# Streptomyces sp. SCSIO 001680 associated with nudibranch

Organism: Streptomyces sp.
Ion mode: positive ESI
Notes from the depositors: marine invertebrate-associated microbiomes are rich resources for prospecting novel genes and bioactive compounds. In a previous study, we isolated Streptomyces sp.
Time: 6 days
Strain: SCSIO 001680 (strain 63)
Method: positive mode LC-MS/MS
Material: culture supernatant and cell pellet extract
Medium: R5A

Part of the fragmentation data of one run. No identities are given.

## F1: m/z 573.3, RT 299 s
70.2; 11
84.2; 22
102.2; 20
129.2; 5
140.1; 12
168.2; 7
173.1; 70
183.2; 10
201.2; 45
571.3; 13
573.3; 100

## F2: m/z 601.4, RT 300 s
84.2; 27
85.2; 3
100.1; 11
102.2; 28
112.1; 4
138.2; 6
154.1; 10
165.2; 13
168.2; 5
183.2; 17
201.2; 77
202.2; 8
283.2; 11
401.3; 12
601.4; 100

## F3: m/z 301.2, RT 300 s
84.2; 42
100.1; 19
102.2; 63
112.1; 7
138.2; 5
143.2; 4
154.1; 6
201.2; 100
202.2; 9
283.2; 5

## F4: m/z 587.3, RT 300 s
70.2; 6
84.2; 23
88.2; 13
102.2; 21
112.1; 4
123.2; 2
140.1; 5
154.1; 12
168.2; 14
183.2; 15
185.2; 7
187.2; 41
201.2; 52
267.2; 5
283.2; 8
385.3; 3
387.2; 6
401.3; 3
585.4; 20
587.3; 100

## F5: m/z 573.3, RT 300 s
70.2; 8
84.2; 18
102.2; 20
129.2; 7
140.1; 10
155.1; 11
173.1; 82
183.2; 11
201.2; 36
283.2; 5
571.3; 18
573.3; 100

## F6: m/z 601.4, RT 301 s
84.2; 29
85.2; 3
100.1; 12
102.2; 29
112.1; 4
138.2; 6
154.1; 10
165.2; 14
168.2; 5
183.2; 17
201.2; 79
202.2; 8
283.2; 11
401.3; 11
601.4; 100

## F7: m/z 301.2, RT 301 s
84.2; 40
100.1; 20
102.2; 63
112.1; 7
138.2; 5
154.1; 7
165.2; 9
184.1; 7
201.2; 100
202.2; 9
283.2; 5

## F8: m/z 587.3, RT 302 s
70.2; 6
84.2; 22
88.2; 11
100.1; 12
102.2; 19
112.1; 3
123.2; 2
140.1; 6
154.1; 11
165.2; 9
168.2; 12
183.2; 10
185.2; 4
187.2; 39
201.2; 50
267.2; 4
283.2; 9
387.2; 5
585.4; 17
587.3; 100

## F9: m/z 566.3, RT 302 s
70.2; 37
86.2; 10
112.2; 34
115.2; 32
120.2; 4
136.1; 74
144.1; 74
178.1; 76
206.1; 10
300.2; 36
522.3; 81
566.3; 100

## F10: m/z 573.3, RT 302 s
70.2; 6
84.2; 20
102.2; 22
112.1; 4
129.2; 4
154.1; 16
168.2; 5
173.1; 87
183.2; 11
201.2; 48
283.2; 6
373.2; 4
571.3; 16
573.3; 100

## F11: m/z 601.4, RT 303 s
84.2; 28
85.2; 3
100.1; 12
102.2; 29
112.1; 4
138.2; 5
154.1; 10
165.2; 13
168.2; 5
183.2; 16
201.2; 77
202.2; 8
283.2; 11
401.3; 12
601.4; 100

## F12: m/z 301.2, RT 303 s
84.2; 36
100.1; 19
102.2; 55
112.1; 5
138.2; 5
154.1; 6
165.2; 9
183.2; 6
201.2; 100
202.2; 10
283.2; 5

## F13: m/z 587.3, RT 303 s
70.2; 5
84.2; 20
88.2; 12
102.2; 20
112.1; 4
140.1; 6
154.1; 12
165.2; 11
168.2; 12
183.2; 11
185.2; 4
187.2; 40
201.2; 50
267.2; 4
283.2; 7
387.2; 5
585.4; 14
587.3; 100

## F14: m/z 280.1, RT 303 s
120.2; 13
148.1; 8
181.1; 10
196.1; 92
262.1; 5
280.1; 100

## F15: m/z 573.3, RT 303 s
84.2; 15
100.1; 7
102.2; 17
140.1; 12
155.1; 12
165.2; 7
173.1; 84
183.2; 8
201.2; 36
283.2; 5
373.2; 4
573.3; 100

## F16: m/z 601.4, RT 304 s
84.2; 26
85.2; 3
100.1; 12
102.2; 27
112.1; 4
138.2; 5
154.1; 10
165.2; 13
168.2; 4
183.2; 16
201.2; 75
202.2; 7
283.2; 11
401.3; 12
601.4; 100

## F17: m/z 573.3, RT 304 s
84.2; 15
102.2; 17
140.1; 12
155.1; 13
165.2; 6
173.1; 84
183.2; 8
201.2; 40
283.2; 5
373.2; 4
573.3; 100

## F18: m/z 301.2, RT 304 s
84.2; 37
100.1; 19
102.2; 59
112.1; 5
138.2; 5
154.1; 7
165.2; 8
184.1; 5
201.2; 100
202.2; 9
283.2; 6

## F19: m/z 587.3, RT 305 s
70.2; 5
84.2; 21
88.2; 14
100.1; 12
102.2; 20
112.1; 3
140.1; 6
151.1; 2
154.1; 12
165.2; 10
168.2; 11
183.2; 12
185.2; 3
187.2; 41
201.2; 51
269.1; 4
283.2; 8
385.3; 2
387.2; 5
585.4; 12
587.3; 100

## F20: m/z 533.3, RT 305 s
84.2; 13
100.1; 26
102.2; 16
112.1; 11
127.1; 5
154.1; 5
165.2; 4
168.2; 5
184.1; 6
201.2; 25
215.1; 87
319.3; 5
533.3; 100

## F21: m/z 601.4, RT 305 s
84.2; 25
85.2; 3
100.1; 11
102.2; 26
112.1; 4
138.2; 5
154.1; 9
165.2; 12
168.2; 5
183.2; 17
201.2; 73
202.2; 8
283.2; 11
401.3; 11
601.4; 100

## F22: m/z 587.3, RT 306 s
70.2; 5
84.2; 22
88.2; 11
100.1; 9
102.2; 20
112.1; 4
140.1; 5
154.1; 11
165.2; 9
168.2; 10
183.2; 11
185.2; 2
187.2; 37
201.2; 49
267.2; 3
269.1; 2
283.2; 7
385.3; 2
387.2; 6
585.4; 11
587.3; 100

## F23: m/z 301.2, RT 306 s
84.2; 39
100.1; 20
102.2; 62
112.1; 6
138.2; 5
154.1; 6
165.2; 7
184.1; 7
201.2; 100
202.2; 10
283.2; 6

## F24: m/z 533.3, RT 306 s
84.2; 14
100.1; 31
102.2; 20
112.1; 12
127.1; 9
154.1; 4
168.2; 6
184.1; 8
201.2; 27
215.1; 95
319.3; 4
490.3; 4
533.3; 100

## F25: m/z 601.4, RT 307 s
84.2; 25
85.2; 3
100.1; 10
102.2; 25
112.1; 4
138.2; 5
154.1; 9
165.2; 12
168.2; 5
183.2; 16
201.2; 69
202.2; 7
283.2; 11
401.3; 10
601.4; 100

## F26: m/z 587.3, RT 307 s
70.2; 4
84.2; 20
88.2; 11
100.1; 10
102.2; 18
112.1; 3
138.2; 3
140.1; 5
154.1; 10
165.2; 7
168.2; 8
183.2; 10
185.2; 2
187.2; 36
201.2; 47
213.2; 2
267.2; 3
269.1; 3
283.2; 6
387.2; 5
401.3; 3
585.4; 10
587.3; 100

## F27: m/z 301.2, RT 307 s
84.2; 39
85.2; 18
100.1; 20
102.2; 63
112.1; 6
138.2; 6
154.1; 6
165.2; 7
184.1; 7
201.2; 100
202.2; 10
283.2; 5

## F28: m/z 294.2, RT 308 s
70.2; 13
84.2; 55
88.2; 41
102.2; 70
112.1; 9
154.1; 12
168.2; 14
170.1; 7
184.1; 6
187.2; 44
193.2; 7
194.2; 10
201.2; 100

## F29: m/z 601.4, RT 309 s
84.2; 25
85.2; 4
100.1; 11
102.2; 25
112.1; 4
138.2; 5
154.1; 10
165.2; 12
168.2; 4
183.2; 16
201.2; 70
202.2; 8
283.2; 11
401.3; 11
601.4; 100

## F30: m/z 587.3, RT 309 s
70.2; 3
84.2; 13
88.2; 9
100.1; 7
102.2; 14
112.1; 3
138.2; 3
140.1; 4
151.1; 2
154.1; 8
165.2; 7
169.1; 5
183.2; 8
187.2; 31
188.2; 3
201.2; 38
202.2; 4
269.1; 2
283.2; 5
387.2; 5
401.3; 3
585.4; 4
587.3; 100
